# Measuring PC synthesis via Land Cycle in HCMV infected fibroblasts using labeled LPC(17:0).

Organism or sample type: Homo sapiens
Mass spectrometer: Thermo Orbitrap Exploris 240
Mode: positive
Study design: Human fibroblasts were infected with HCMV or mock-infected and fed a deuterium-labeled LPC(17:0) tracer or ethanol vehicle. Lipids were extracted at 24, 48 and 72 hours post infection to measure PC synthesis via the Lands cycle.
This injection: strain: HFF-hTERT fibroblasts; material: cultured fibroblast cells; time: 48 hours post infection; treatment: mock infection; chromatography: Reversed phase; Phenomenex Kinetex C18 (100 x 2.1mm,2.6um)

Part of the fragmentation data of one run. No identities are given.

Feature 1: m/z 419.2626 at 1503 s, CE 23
56.6290,94
57.2896,84
65.5676,91
80.0957,83
141.4289,100
329.1377,91
339.1959,89

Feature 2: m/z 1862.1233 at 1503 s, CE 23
215.8975,68
243.6516,65
289.4882,66
353.1219,100
357.6006,69
383.0286,64
518.5181,73
547.4197,70
610.9182,73
1282.0355,79
1473.2728,85
1478.2700,83

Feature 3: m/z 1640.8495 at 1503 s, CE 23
203.4036,86
313.8042,73
406.3517,84
852.9034,96
1475.9888,100

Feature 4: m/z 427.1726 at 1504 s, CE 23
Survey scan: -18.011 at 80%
50.1859,18
55.5797,17
75.5672,18
81.2765,18
93.9238,19
103.2677,16
128.2744,20
157.5396,20
180.3931,18
181.3282,17
241.4372,19
249.3175,17
275.1575,18
427.1731,100

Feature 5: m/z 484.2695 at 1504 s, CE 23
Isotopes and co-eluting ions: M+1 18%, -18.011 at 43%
102.0662,88
117.9214,92
130.8626,92
209.0755,90
212.0877,88
244.2914,84
341.9199,100
457.4891,89

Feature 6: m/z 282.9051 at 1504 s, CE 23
50.2875,85
50.9325,100
58.3172,74
62.7870,82
63.8670,75
66.5877,85
84.2707,75
90.4525,69
137.1890,77

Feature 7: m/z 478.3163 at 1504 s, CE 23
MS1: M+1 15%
54.8936,83
58.0106,88
62.0397,72
62.0432,69
65.8863,72
69.9887,72
72.9104,88
138.1386,87
168.8454,84
171.9049,89
384.1078,81
449.0687,100

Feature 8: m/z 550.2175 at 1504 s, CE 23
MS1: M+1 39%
103.0079,84
114.8995,98
134.1721,86
200.0523,100
254.1143,82
391.3792,94
417.3684,84
466.4655,96
543.3260,90

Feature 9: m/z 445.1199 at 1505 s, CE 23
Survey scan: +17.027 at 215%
164.8079,28
286.8954,37
288.2058,31
341.0175,49
359.0288,100
383.0189,32
422.3434,32

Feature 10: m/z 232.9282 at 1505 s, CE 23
51.8157,75
55.2146,84
59.1542,88
65.2119,93
73.6121,78
90.5844,100
100.3855,95
105.4527,95

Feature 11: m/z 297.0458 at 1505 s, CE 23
72.9658,50
84.8734,44
109.0160,39
209.2045,41
297.0460,100

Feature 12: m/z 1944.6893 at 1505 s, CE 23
163.2182,78
172.5145,76
176.1749,71
183.3253,80
188.0272,95
227.9643,79
352.9605,76
518.1407,100

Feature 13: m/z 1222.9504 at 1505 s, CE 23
148.0736,83
153.0211,86
210.0887,86
338.8597,83
576.9492,100
693.6849,98
911.6360,96
1185.8466,93

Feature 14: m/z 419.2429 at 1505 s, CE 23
64.9778,88
89.9976,85
105.0835,94
172.7932,100
244.9420,88

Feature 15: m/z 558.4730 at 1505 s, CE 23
59.0832,87
60.9985,87
96.0313,73
245.1933,85
299.3514,78
457.4895,100
499.5076,81
531.2034,98

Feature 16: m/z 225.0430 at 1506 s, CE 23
66.9019,39
88.9780,52
104.0657,43
128.1238,42
159.0293,45
174.2245,64
186.7965,43
225.0431,100

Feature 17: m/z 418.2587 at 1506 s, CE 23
70.9218,86
90.9246,96
116.1178,99
148.9267,82
203.0707,98
350.8917,100

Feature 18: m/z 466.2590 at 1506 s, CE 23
71.2699,100
71.3790,86
77.2425,86
82.8374,83
96.8124,91
170.3385,91
175.5942,89
199.7015,95
205.2577,87
214.2451,93
244.5866,90

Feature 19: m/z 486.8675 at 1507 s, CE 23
146.1517,82
167.8849,77
266.2911,70
470.6761,100

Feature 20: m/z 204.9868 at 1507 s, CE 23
88.9785,14
108.0380,9
122.9395,11
197.2268,9
204.9872,100

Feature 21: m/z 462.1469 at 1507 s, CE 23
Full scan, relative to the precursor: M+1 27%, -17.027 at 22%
64.9399,79
91.0322,100
93.9381,80
162.1154,94
164.9086,75
176.9830,85
233.0444,74
247.9657,83
263.1264,91
278.8240,84
308.0837,75

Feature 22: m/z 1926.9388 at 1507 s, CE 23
195.4873,74
201.8754,74
278.7627,77
545.1412,80
621.1151,96
767.9594,84
1006.2731,96
1041.1647,90
1133.6091,88
1356.9109,100

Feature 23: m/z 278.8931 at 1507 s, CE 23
80.9823,89
203.0312,100
246.0596,97

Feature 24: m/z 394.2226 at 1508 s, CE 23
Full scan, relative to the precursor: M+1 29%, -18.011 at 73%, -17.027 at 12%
51.2122,83
59.8413,84
66.5157,92
67.4546,97
69.1559,97
85.6274,83
95.5699,87
122.8443,76
246.4937,94
307.9211,100

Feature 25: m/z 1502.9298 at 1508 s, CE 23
176.5237,74
178.7936,83
191.2201,84
349.4524,83
545.3618,94
768.3503,100

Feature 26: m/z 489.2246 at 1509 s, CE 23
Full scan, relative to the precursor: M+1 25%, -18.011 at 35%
103.9260,7
240.1746,7
248.1962,7
254.9726,7
438.8367,9
448.3331,8
489.2260,100

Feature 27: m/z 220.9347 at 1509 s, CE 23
83.9240,24
90.9767,100
193.1236,23

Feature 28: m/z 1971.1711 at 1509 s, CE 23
172.2392,79
177.8760,71
184.4502,72
207.5870,92
295.7108,76
335.8394,81
827.6136,100
935.0109,80
1364.0426,91

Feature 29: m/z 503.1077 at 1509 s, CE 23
91.9556,25
179.2084,27
256.9643,22
281.0515,31
299.0620,100
301.6900,28
359.0281,29
415.0369,89

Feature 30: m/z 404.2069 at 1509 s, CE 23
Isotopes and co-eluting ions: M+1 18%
75.0424,73
103.9655,69
103.9695,100
269.8748,71
304.8918,78
327.3712,74
394.7850,78

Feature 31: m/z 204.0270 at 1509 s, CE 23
121.0742,11
198.0059,11
204.0270,100

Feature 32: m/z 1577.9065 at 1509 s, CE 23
154.8590,98
154.9795,89
260.9285,94
269.7730,97
550.8928,100
625.2651,84
1004.1856,100
1014.3478,87
1050.4652,87
1330.6749,96

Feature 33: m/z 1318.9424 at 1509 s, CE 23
141.0433,84
274.6346,94
768.5123,93
785.2239,100

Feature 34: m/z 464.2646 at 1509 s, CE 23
189.1522,90
195.9795,89
229.7604,100
441.6854,97

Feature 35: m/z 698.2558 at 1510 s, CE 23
88.9782,50
206.8413,38
221.0833,65
239.0937,44
295.1028,71
340.0461,37
369.1221,100
669.1619,37
694.5300,43

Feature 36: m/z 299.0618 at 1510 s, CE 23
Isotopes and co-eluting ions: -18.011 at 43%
57.9972,68
78.9007,69
299.0620,100

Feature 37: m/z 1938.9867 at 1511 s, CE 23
250.6935,87
324.5029,94
427.0449,96
1660.4602,100
1787.2656,100

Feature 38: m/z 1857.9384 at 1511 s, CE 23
151.1006,79
163.5913,74
168.2290,76
265.1735,80
357.8356,70
383.1964,81
521.0726,76
529.5144,80
808.9946,100
1575.6516,95
1654.3937,94

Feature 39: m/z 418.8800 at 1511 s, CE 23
124.0538,70
137.8757,75
181.0398,61
253.2408,70
350.8911,100

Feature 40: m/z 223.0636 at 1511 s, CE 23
74.9958,14
164.9304,16
223.0632,100

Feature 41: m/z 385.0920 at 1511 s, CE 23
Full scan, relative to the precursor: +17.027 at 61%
54.0429,15
119.0711,14
289.1355,15
378.1985,16
385.0909,100

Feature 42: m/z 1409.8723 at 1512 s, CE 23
234.2404,94
309.7842,97
399.7924,88
818.3911,99
938.5781,89
1042.0774,100
1151.4038,100

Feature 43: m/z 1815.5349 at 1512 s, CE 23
259.4956,88
286.6555,87
401.2999,94
523.7248,99
595.7798,100
736.8794,86
1570.0675,93

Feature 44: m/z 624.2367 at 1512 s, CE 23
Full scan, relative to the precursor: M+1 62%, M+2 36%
70.9659,79
80.0225,83
96.8692,76
102.9648,81
109.9833,82
133.8590,78
225.0440,82
357.0452,88
369.1212,87
388.8720,84
410.2126,87
416.8412,100
490.1273,91

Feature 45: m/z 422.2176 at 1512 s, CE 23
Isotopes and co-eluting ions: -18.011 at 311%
70.9189,74
141.1107,76
391.4434,100
402.4800,82

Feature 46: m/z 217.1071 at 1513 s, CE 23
52.0475,16
155.0703,36
217.1068,100

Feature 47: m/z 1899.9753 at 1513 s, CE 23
235.8781,82
254.3693,81
705.8680,79
783.6880,100
1008.7823,79

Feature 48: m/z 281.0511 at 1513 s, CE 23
120.9088,67
150.0844,69
258.0953,64
281.0521,100

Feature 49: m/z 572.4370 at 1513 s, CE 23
73.8394,97
78.1498,100
106.9522,89
116.5907,69
127.9351,80
170.2514,76
226.6654,78

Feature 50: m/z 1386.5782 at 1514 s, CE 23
163.9123,53
168.0783,52
202.0887,100
214.2565,59
243.1861,50
850.8690,53
1013.9990,54
1180.0031,60

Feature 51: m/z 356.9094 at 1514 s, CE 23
52.0662,58
56.9204,63
73.9003,63
115.9655,64
199.1416,61
285.0087,100
287.0061,65
322.2049,60

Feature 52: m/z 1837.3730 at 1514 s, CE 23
166.2926,78
383.5959,78
637.3704,84
657.3066,81
722.3509,95
953.2701,77
1170.8259,100
1171.9531,82
1198.4727,76

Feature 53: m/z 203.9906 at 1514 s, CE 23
45.9406,14
48.0449,13
53.0765,11
203.9906,100

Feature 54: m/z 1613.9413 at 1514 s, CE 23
243.6573,92
263.5551,77
300.0661,79
333.6953,77
364.8966,100
776.5679,86
1008.2266,88

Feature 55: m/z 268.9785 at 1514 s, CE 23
66.0207,88
72.0495,83
121.0569,89
148.1095,79
223.8352,100
262.8426,81

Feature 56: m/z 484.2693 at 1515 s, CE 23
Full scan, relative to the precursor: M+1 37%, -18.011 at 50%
103.1572,85
122.2103,99
174.3127,97
262.9721,89
275.6465,100
311.2038,89
392.3213,82

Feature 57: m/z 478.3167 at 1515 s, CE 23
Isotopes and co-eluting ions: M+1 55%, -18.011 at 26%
79.0627,91
155.8169,91
174.0311,90
200.1770,100
429.3919,85

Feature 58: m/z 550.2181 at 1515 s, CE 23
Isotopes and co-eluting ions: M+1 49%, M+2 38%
81.9290,90
101.0878,88
126.0629,88
182.9168,97
230.7325,93
433.3159,100
489.4626,80

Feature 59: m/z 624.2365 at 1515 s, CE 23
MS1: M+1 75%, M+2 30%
69.0602,90
75.0042,88
83.9600,83
96.0274,92
99.0287,87
103.0884,95
263.0926,93
279.7260,91
302.3591,100
315.8834,90
325.0718,95
337.1209,92
345.0361,98
521.3246,100

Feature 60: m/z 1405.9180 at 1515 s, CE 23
265.0899,84
752.7426,96
799.9024,95
855.1663,88
903.1752,100
1317.6019,94

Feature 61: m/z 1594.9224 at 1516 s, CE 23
160.5984,91
171.2989,86
180.0041,82
245.6475,79
293.4932,86
337.2398,82
375.3647,84
377.7404,86
1002.7934,92
1020.4283,95
1464.9761,100

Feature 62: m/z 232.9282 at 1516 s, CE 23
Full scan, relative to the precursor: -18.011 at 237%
95.9886,87
140.9922,82
157.0654,100

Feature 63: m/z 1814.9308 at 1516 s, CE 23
167.8108,80
240.1297,83
311.5450,80
315.7287,77
386.0123,89
512.7433,93
915.3013,87
1001.2460,78
1093.1752,86
1191.6400,80
1450.3815,81
1491.1145,83
1599.9084,92
1681.3170,100

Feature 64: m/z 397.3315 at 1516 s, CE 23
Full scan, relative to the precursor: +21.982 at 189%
182.0278,35
203.0705,32
213.0065,37
215.0430,41
397.3302,100

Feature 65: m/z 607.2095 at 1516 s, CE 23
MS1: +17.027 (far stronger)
81.1724,80
103.9329,87
104.2769,91
190.5208,91
283.2430,100

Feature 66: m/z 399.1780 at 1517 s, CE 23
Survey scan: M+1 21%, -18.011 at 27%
57.0081,3
88.9779,3
310.6975,3
331.0028,3
399.1778,100

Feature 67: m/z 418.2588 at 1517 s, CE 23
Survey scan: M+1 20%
106.9197,84
148.1353,75
280.0583,83
312.1750,79
332.3671,75
345.7401,84
397.9498,100

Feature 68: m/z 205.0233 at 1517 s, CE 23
84.9596,10
88.9783,15
123.8874,9
205.0233,100

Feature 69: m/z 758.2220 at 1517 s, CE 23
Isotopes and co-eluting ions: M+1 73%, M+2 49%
149.0448,10
167.0556,11
221.0848,12
225.0430,10
239.0952,20
281.0510,34
299.0617,100
341.0193,15
355.0701,42
359.0285,29
415.0364,41
429.0884,63
503.1069,55
758.2248,8

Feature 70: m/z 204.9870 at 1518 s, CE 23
46.9462,10
49.0691,10
88.9783,12
102.1013,12
159.1105,9
167.1170,11
204.9868,100

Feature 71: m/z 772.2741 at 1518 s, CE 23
155.0632,73
214.9160,73
223.9630,76
239.0961,100
262.0334,67

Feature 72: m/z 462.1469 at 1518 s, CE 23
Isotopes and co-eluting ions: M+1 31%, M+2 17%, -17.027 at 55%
77.9526,82
180.9373,76
221.9942,80
290.0251,100
314.3312,85
383.9662,81

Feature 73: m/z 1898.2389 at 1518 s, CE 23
153.3351,98
172.0240,95
212.2365,100
225.8729,88
462.3565,98
842.0473,94

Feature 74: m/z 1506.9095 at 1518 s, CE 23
160.5177,87
171.3498,88
172.3565,78
177.1150,75
182.4629,88
185.3658,98
197.0770,84
316.4650,97
338.6048,81
340.5479,94
419.0122,86
574.5305,91
705.1171,100

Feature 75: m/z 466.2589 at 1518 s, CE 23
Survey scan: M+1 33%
50.7535,79
83.4957,100
110.1349,84
180.7231,96
195.4556,93
416.5354,86

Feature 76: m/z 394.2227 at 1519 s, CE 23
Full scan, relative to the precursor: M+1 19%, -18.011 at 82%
61.0467,100
129.0924,86
134.9304,96
135.1507,98
153.8518,91
337.3324,91
381.8034,95

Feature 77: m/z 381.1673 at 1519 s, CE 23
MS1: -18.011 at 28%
103.9196,8
105.9209,8
203.0850,39
254.0125,8
381.1670,100

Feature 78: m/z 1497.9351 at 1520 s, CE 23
156.1069,90
161.9733,87
172.0524,92
190.0251,89
233.8320,85
301.3374,93
453.3109,100
1014.1725,99

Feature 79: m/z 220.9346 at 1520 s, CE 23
63.9353,16
90.9766,100
112.1430,16
202.0887,32

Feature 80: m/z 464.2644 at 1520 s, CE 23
77.2899,97
100.1456,91
158.0385,100
340.0607,89

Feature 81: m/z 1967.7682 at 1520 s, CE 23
186.8669,79
257.4919,77
411.6394,95
734.7256,94
1096.3147,88
1176.4543,95
1247.3827,83
1248.4602,95
1568.3951,100
1656.8076,99

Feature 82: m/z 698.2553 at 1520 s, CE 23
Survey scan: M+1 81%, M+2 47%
87.0474,47
88.9009,57
115.9581,43
144.9572,48
163.9263,41
196.1176,51
221.0852,80
239.0949,100
254.8263,43
295.1021,69
369.1225,89

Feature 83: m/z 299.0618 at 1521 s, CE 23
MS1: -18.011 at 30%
85.0693,87
117.0992,81
185.1024,85
225.1278,100

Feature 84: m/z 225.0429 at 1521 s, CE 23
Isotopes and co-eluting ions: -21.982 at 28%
55.9641,26
225.0432,100

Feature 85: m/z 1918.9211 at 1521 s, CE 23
158.6767,87
179.4744,100
535.6020,80
845.0319,97

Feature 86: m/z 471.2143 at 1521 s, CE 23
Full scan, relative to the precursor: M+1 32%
57.9065,20
89.0269,23
196.1735,19
361.8173,25
457.8704,19
471.2149,100

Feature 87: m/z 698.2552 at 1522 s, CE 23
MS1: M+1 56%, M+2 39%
124.0563,90
158.8024,83
186.0640,74
241.0850,100
271.0448,97
556.4014,92
596.1555,84

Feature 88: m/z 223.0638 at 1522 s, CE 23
217.2583,11
223.0636,100

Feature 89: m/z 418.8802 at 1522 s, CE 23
55.9950,79
91.0264,93
129.9721,83
131.9903,97
156.9912,86
234.7573,91
386.2361,100

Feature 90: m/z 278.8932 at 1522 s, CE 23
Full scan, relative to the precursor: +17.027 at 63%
66.0842,100
88.9781,91
90.0485,90
92.9908,85
107.0463,82
239.8869,82
240.2725,93

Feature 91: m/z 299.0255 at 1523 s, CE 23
52.9078,59
55.9971,68
225.1283,100
239.0177,58
